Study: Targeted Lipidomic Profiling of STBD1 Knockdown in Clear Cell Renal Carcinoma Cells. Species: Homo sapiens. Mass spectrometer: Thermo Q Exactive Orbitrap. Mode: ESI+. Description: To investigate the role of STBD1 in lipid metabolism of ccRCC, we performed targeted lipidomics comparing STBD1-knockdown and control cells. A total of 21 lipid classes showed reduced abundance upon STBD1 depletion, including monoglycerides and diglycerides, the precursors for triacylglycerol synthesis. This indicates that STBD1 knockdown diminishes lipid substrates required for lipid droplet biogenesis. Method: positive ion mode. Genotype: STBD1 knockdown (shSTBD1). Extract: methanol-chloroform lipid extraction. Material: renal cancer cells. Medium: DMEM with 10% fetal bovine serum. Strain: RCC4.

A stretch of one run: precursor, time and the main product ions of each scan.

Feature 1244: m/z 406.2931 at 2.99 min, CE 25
129.0788; 8
144.0514; 7
148.8306; 8
248.1618; 52
266.1733; 86
360.3233; 100

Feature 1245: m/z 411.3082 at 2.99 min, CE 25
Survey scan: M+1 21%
293.8923; 3
310.8532; 3
411.3083; 100

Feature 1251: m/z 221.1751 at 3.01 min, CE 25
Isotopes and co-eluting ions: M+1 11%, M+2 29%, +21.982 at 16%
81.0191; 14
90.9773; 100
97.4836; 13
98.8129; 7
117.1968; 7
123.1164; 9
126.4405; 11
157.5190; 9

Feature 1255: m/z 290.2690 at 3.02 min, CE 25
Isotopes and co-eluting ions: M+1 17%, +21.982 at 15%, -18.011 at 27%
86.9653; 5
242.2477; 9
288.0185; 5
290.2683; 100

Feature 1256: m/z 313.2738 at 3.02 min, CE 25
95.0859; 83
134.0324; 49
168.8181; 46
199.1363; 47
296.3300; 100
313.2729; 88

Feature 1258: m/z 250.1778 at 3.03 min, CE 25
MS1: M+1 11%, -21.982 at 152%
164.9303; 7
241.9884; 6
250.1774; 100

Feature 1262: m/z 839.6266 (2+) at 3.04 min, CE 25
87.0445; 25
97.4839; 42
99.0812; 26
115.0755; 35
117.0916; 100
157.1229; 20
175.1330; 73
233.1753; 34
302.2801; 18
1068.6620; 18

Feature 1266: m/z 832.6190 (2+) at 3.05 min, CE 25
87.0447; 17
97.4841; 20
101.0968; 13
117.0915; 15
161.6902; 12
184.0731; 27
223.4500; 13
227.2004; 100
464.0770; 13
509.2976; 13

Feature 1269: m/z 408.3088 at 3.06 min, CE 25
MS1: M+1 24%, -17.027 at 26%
78.5177; 39
81.0192; 100
97.4801; 73
97.4853; 43
112.4284; 36
132.7085; 45
183.5310; 47
250.1783; 40
379.6462; 44

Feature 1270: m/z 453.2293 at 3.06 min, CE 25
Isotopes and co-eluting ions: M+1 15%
97.4835; 14
99.4165; 4
102.1282; 100
111.4582; 4
166.6819; 4

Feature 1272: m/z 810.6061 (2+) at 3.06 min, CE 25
87.0448; 40
99.0810; 28
108.0861; 32
115.0759; 55
117.0914; 100
157.1225; 19
166.1280; 15
175.1333; 60
227.2006; 24
233.1746; 42

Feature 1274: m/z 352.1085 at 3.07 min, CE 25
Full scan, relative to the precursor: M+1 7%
102.1283; 100
133.9055; 9
144.1206; 9
242.8929; 10

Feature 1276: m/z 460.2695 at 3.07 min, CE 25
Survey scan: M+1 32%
91.0358; 17
102.0800; 20
119.0857; 100
183.7996; 18
252.2941; 19
336.2690; 18

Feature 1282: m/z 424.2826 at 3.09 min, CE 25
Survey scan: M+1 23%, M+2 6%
114.1000; 88
133.0865; 80
182.0759; 95
196.1407; 100
203.7936; 79

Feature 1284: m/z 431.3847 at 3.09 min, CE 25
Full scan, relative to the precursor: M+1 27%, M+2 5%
97.4835; 100
177.6949; 70
183.1177; 72

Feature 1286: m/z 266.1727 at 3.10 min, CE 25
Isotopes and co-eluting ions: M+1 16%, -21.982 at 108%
104.0353; 5
266.1728; 100

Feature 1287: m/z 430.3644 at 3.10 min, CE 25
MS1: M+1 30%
86.5853; 43
97.4806; 100
97.4860; 44
186.3018; 44
265.4440; 48
305.2629; 49

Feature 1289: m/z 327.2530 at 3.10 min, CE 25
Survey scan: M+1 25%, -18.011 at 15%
99.9306; 41
109.1015; 40
114.1495; 37
127.1124; 94
133.0866; 48
141.1271; 37
177.9017; 43
237.9546; 34
327.2517; 100

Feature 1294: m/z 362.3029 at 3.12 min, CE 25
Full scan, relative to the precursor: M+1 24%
97.4820; 11
105.2219; 4
109.3514; 4
249.8898; 5
362.3027; 100

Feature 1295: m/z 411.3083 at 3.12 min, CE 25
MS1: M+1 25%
83.0309; 3
238.9943; 3
411.3083; 100

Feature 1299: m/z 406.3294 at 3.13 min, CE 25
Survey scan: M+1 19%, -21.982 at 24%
76.9476; 14
195.9998; 15
307.3578; 15
351.3312; 15
360.3255; 90
406.3282; 100

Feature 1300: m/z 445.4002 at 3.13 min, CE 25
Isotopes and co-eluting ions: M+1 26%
97.4815; 100
123.2999; 68
143.2655; 70
158.0368; 70
236.6531; 70
312.2916; 66

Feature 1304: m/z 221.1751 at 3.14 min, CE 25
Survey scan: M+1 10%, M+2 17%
77.9016; 17
81.0191; 48
90.9773; 100
94.0268; 49
203.1803; 20

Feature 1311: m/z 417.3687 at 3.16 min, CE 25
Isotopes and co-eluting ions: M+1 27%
93.0362; 45
95.2899; 54
97.4805; 55
119.0860; 100
235.1031; 56

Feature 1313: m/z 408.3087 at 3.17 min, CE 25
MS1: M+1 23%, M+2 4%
81.0192; 100
94.0267; 30
150.0896; 22
178.1193; 24
206.1513; 27
221.1745; 37
250.1773; 85
290.0480; 14

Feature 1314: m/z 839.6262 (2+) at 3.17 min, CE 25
87.0447; 28
97.4807; 26
99.0810; 19
101.0967; 18
108.0861; 26
115.0757; 58
117.0914; 100
157.1228; 27
175.1331; 71
233.1755; 44

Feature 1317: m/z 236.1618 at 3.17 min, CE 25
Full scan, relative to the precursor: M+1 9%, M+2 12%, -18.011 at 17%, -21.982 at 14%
236.1276; 14
236.1387; 7
236.1625; 100
236.2020; 12

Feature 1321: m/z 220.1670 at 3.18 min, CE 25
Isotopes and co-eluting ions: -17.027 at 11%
78.0900; 17
90.9772; 65
156.1752; 15
220.1694; 100

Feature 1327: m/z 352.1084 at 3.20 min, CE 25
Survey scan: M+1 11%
76.5173; 4
97.4807; 21
101.0689; 4
102.1282; 100
121.4385; 5

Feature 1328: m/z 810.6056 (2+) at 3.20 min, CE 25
87.0445; 25
89.0603; 20
97.4803; 29
99.0807; 32
115.0761; 22
117.0912; 52
175.1327; 42
227.2004; 100
228.2045; 28
1545.8234; 17

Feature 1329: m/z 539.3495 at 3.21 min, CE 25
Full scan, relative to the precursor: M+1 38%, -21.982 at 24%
104.1073; 3
127.0490; 3
284.0779; 3
295.9624; 3
378.3413; 4
409.2887; 3
439.1877; 3
492.4454; 7
539.3469; 100

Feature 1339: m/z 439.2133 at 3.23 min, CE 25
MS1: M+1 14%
88.1125; 37
102.1282; 100
165.0154; 8
192.8444; 8

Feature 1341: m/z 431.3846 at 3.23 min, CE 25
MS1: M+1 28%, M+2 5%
97.4788; 96
97.4852; 100
101.5671; 41
150.2629; 47
153.7629; 50
188.5330; 41
335.1890; 48

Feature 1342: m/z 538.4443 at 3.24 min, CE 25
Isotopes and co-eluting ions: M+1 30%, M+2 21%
184.0744; 4
208.9034; 4
240.1418; 4
351.3224; 11
377.3389; 10
387.3835; 4
417.3686; 14
491.4439; 43
538.4443; 100

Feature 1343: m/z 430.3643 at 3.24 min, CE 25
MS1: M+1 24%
174.1492; 100
356.9772; 28
383.7193; 33

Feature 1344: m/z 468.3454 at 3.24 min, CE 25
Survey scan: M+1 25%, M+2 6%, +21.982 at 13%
97.4815; 100
106.1624; 68

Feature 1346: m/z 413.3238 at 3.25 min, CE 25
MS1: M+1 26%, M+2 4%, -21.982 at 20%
103.3335; 1
413.3238; 100

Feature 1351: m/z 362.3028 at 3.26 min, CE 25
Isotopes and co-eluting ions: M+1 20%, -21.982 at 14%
92.0904; 12
235.8319; 11
315.1805; 11
362.3032; 100

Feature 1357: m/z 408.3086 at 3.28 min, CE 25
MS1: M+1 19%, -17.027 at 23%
81.0193; 45
84.6921; 30
97.4822; 100
100.4477; 34
129.9737; 33
131.5262; 37
139.6446; 32
144.3620; 35
146.7071; 35
169.9129; 39

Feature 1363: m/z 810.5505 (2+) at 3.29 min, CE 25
89.0603; 23
97.4820; 10
133.0860; 14
227.2002; 100
525.2903; 6
764.5654; 8
921.8467; 8
1033.1317; 7
1396.8724; 8
1556.0613; 7

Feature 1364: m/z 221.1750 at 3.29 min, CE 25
81.0944; 10
90.9774; 100
117.9321; 10
221.1729; 14

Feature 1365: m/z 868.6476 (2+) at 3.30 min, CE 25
87.0448; 33
97.4841; 46
99.0805; 22
115.0756; 56
117.0911; 100
157.1228; 25
175.1329; 71
233.1753; 27
273.4415; 20
359.2850; 20

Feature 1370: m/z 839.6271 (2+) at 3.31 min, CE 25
87.0447; 31
99.0808; 21
101.0968; 17
108.0865; 23
115.0757; 46
117.0913; 100
157.1224; 21
175.1331; 60
233.1754; 34
291.2178; 11

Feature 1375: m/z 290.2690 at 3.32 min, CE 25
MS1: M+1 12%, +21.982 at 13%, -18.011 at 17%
90.9771; 11
95.9704; 6
122.0816; 9
165.0842; 6
216.9426; 6
242.2478; 17
290.2679; 100

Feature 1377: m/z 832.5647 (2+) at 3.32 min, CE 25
89.0603; 29
97.4826; 11
133.0861; 24
145.8638; 9
176.5007; 9
227.2007; 100
228.2038; 14
580.7781; 13
580.8655; 13
624.1279; 9

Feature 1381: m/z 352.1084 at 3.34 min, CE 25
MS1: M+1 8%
83.0143; 3
102.1282; 100

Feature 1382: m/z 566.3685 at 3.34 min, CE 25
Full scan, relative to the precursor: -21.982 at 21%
116.8999; 2
152.9236; 2
207.2235; 2
317.8561; 2
402.4579; 2
457.0654; 2
566.3679; 100

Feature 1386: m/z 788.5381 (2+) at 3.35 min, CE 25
86.7629; 7
89.0604; 29
91.3357; 7
97.4798; 21
127.6018; 7
133.0859; 18
184.0734; 13
194.9731; 8
199.4991; 8
227.2005; 100

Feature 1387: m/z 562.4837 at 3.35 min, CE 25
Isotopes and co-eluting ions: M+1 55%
219.1736; 13
284.2950; 39
341.9793; 7
388.9866; 7
562.4835; 100

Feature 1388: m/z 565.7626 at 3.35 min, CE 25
101.8582; 43
102.0268; 37
117.0912; 58
177.0806; 45
192.1189; 39
435.3013; 100
547.3502; 57

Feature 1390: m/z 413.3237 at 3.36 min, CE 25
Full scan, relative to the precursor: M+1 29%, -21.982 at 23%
131.0643; 6
149.0748; 19
213.2403; 11
294.2806; 8
336.2892; 20
403.4308; 7
413.3228; 100

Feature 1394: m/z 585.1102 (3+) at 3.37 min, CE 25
79.6408; 48
97.4816; 100
117.0920; 44
150.4893; 42
195.0754; 52
199.4558; 49
269.8380; 48
583.3615; 51
621.2408; 51
825.7401; 52

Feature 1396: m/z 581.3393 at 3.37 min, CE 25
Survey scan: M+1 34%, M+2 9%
89.4087; 26
96.6559; 24
97.4802; 46
97.4857; 39
126.5786; 26
136.3250; 33
140.3322; 27
149.1713; 36
174.1022; 28
581.3356; 100

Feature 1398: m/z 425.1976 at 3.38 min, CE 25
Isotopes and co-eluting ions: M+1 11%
88.1130; 100
97.4840; 87
220.9344; 71
288.9242; 43
358.6078; 36

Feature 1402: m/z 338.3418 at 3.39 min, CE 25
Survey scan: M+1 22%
81.0707; 18
83.0861; 42
88.1127; 100
95.0861; 28
97.1020; 34
109.1019; 23
214.7871; 19
303.3041; 33
321.3141; 20
338.3398; 100

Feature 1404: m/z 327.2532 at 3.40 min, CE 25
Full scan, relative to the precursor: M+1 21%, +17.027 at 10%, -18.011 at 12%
75.1013; 35
89.0600; 54
95.0859; 62
109.1020; 38
133.0854; 46
327.2515; 100

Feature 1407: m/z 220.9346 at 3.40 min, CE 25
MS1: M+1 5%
90.9773; 100
97.4837; 8
106.2324; 7
160.0492; 7
198.9374; 5

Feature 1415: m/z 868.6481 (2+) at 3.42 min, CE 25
87.0448; 34
97.4818; 15
99.0808; 25
101.0964; 16
108.0861; 23
115.0757; 65
117.0914; 100
157.1228; 14
175.1328; 60
233.1751; 39

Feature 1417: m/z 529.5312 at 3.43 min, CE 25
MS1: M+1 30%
85.9680; 5
104.1072; 17
184.0737; 26
227.1449; 5
256.2634; 100
325.8303; 7
372.3876; 5

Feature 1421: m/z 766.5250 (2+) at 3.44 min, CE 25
89.0603; 21
133.0859; 14
211.6774; 9
227.2008; 100
580.7793; 22
580.8715; 24
606.6196; 9
904.4166; 10
1108.2017; 12
1338.2775; 11

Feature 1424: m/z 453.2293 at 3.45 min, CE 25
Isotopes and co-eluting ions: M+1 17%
102.1283; 100
316.8682; 6

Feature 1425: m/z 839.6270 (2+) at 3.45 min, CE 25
87.0447; 53
97.4804; 35
98.8871; 17
99.0809; 30
108.0863; 26
115.0757; 59
117.0913; 100
157.1226; 26
175.1331; 74
233.1750; 43

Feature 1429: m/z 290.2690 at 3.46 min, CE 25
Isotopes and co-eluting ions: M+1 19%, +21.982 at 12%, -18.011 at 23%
122.0816; 8
199.9195; 6
203.9040; 6
242.2482; 18
290.2679; 100

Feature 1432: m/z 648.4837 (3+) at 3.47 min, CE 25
97.4817; 42
101.1935; 38
117.0915; 59
175.1327; 37
475.6312; 37
580.8438; 100
788.9633; 35
957.0989; 35
1362.2694; 35
1599.9875; 48

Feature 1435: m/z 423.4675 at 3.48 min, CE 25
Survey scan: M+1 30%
141.9486; 1
325.1605; 1
339.0869; 2
394.1376; 2
423.4674; 100

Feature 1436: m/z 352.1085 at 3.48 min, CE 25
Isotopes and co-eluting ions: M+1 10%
102.1283; 100
267.7255; 7
311.0737; 10

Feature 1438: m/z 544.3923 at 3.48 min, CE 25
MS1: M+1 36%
88.1128; 100
97.4826; 24
129.5249; 10
175.0168; 10
233.4727; 10
245.9377; 10
249.4707; 12
290.4516; 11

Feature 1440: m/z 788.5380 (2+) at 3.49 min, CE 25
89.0603; 19
97.4854; 10
132.6176; 9
133.0859; 17
227.2005; 100
312.0869; 10
520.1545; 11
610.1535; 10
856.1147; 11
955.1841; 10

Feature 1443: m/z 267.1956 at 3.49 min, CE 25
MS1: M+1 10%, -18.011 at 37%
81.0707; 61
88.9418; 61
95.0860; 84
249.1853; 100
267.1940; 87

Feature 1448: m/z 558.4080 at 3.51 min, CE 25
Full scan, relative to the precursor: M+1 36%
75.5841; 5
78.8769; 5
81.5889; 4
97.4828; 11
102.1282; 100
178.7111; 5
304.3875; 5
490.1702; 6

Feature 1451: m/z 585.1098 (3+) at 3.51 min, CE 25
97.4830; 70
117.0917; 100
189.6750; 45
269.8541; 54
385.2874; 47
650.7944; 44
838.5034; 46
1153.1296; 53
1241.4712; 54
1324.5587; 55

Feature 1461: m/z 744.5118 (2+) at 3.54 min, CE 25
89.0605; 27
89.0691; 9
97.4827; 30
133.0858; 12
165.2237; 9
227.2004; 100
351.5211; 9
406.2216; 9
418.6674; 10
957.5625; 10

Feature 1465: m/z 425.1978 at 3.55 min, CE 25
88.1126; 100
90.9773; 34
137.8639; 23
220.9340; 43
288.9220; 39

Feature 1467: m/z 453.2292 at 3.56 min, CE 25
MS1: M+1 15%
90.0285; 2
102.1282; 100
117.8807; 2
163.1719; 2
250.9830; 2
298.1342; 3
316.8704; 4
371.3456; 2
421.3571; 2

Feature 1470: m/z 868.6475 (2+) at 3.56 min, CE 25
87.0447; 37
97.4846; 15
99.0811; 19
101.0966; 19
108.0863; 20
115.0759; 47
117.0914; 100
157.1224; 15
175.1331; 70
233.1754; 36

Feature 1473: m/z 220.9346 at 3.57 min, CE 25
90.9771; 100
97.9696; 6
131.1025; 6

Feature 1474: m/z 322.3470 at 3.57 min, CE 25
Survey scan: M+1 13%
141.8668; 7
186.9126; 11
254.8987; 13
277.1877; 11
322.3466; 100

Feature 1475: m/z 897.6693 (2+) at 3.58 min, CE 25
87.0447; 51
97.4792; 40
97.4846; 61
99.0809; 40
115.0758; 80
117.0916; 93
175.1329; 100
785.2817; 37
1079.0665; 37
1779.4349; 36

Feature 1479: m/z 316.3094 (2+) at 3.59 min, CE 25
84.0814; 4
97.4823; 8
140.1435; 42
266.8925; 20
279.7645; 5
316.3090; 30
492.4747; 100
493.4785; 18
518.4911; 26
519.4944; 5

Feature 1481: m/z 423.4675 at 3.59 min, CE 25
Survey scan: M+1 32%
85.2251; 2
97.4799; 2
100.1200; 2
263.0450; 3
423.4672; 100

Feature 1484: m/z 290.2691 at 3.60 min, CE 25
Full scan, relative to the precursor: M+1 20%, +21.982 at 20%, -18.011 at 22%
90.9774; 5
151.9888; 5
164.1141; 5
242.2472; 17
290.2681; 100

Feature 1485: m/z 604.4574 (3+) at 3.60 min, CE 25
97.4828; 74
100.2066; 52
115.0758; 56
117.0916; 100
136.0011; 54
348.6560; 52
398.1540; 51
411.0420; 55
476.1307; 52
715.4829; 61

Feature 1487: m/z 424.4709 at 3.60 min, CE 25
133.0856; 24
157.8825; 17
196.1895; 16
220.9319; 27
286.1586; 16
367.2816; 17
424.4725; 100

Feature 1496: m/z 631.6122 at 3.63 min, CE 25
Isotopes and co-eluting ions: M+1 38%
78.9414; 7
102.9767; 7
173.0024; 9
199.0843; 7
562.6761; 9
631.6116; 100

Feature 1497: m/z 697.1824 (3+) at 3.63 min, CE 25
97.4793; 100
97.4848; 66
117.0913; 60
976.0562; 49
1422.3022; 48
1712.7488; 52
2089.7544; 70

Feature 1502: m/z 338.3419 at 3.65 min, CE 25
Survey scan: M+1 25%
81.0706; 20
83.0863; 29
88.1126; 60
97.1017; 35
100.0764; 14
109.1016; 23
135.1169; 17
303.3040; 23
321.3150; 20
338.3411; 100

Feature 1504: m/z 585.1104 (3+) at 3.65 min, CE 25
97.4831; 79
99.4162; 36
108.0866; 35
117.0914; 100
175.1323; 40
359.9350; 44
376.2255; 33
875.4731; 35
877.4877; 35
1308.4987; 46

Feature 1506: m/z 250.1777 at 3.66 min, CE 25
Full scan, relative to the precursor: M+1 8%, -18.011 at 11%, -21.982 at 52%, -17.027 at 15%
112.9570; 12
250.1774; 100

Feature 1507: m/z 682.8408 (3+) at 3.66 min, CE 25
97.4805; 51
117.0912; 100
157.7097; 32
163.6681; 34
175.1325; 39
354.2796; 32
427.8474; 33
598.8312; 34
704.3738; 34
909.3456; 37

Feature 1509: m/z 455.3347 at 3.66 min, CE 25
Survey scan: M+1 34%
102.9222; 11
238.7281; 10
280.8217; 10
324.8943; 10
409.3708; 11
455.3344; 100

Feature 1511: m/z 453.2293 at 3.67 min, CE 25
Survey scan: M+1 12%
79.8876; 2
89.9996; 3
102.1282; 100
111.9152; 3
132.9980; 3
207.0033; 2
243.0872; 2
445.1405; 3

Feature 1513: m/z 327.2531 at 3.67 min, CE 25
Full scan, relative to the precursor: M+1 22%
89.0604; 71
95.0861; 42
109.1016; 64
127.1117; 60
221.1891; 32
327.2519; 100

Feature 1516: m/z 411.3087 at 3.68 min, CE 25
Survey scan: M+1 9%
97.4806; 48
97.4864; 24
168.7539; 12
257.0891; 13
340.3007; 15
411.3090; 100

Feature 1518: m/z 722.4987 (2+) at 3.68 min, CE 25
89.0603; 22
97.4838; 49
102.5210; 17
133.0862; 32
167.6717; 19
225.2965; 21
227.2004; 100
353.8401; 25
710.1680; 22
772.8281; 24

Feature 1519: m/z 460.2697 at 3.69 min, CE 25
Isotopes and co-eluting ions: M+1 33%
96.9559; 17
119.0861; 100
173.1348; 18
251.7633; 21
260.0117; 16
398.9548; 18

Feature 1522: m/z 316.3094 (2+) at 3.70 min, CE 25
97.4825; 18
140.1435; 42
266.8937; 18
274.4453; 4
279.7647; 9
316.3104; 24
492.4755; 100
493.4767; 20
518.4908; 26
519.4926; 6

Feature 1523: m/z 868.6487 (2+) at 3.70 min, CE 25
87.0446; 36
97.4837; 18
99.0807; 30
101.0965; 28
115.0758; 74
117.0913; 100
157.1226; 28
175.1332; 77
233.1745; 49
1262.3606; 17

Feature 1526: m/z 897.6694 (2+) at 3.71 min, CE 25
87.0445; 34
97.0653; 17
97.4821; 29
99.0810; 20
108.0863; 23
115.0756; 45
117.0914; 100
157.1224; 33
175.1327; 65
233.1736; 25

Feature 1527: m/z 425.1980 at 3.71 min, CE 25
82.0897; 34
88.1127; 100
90.9773; 92
102.1282; 69
220.9341; 100
288.9223; 84
308.8523; 41

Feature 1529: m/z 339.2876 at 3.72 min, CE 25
119.0696; 50
179.0627; 50
339.2858; 100
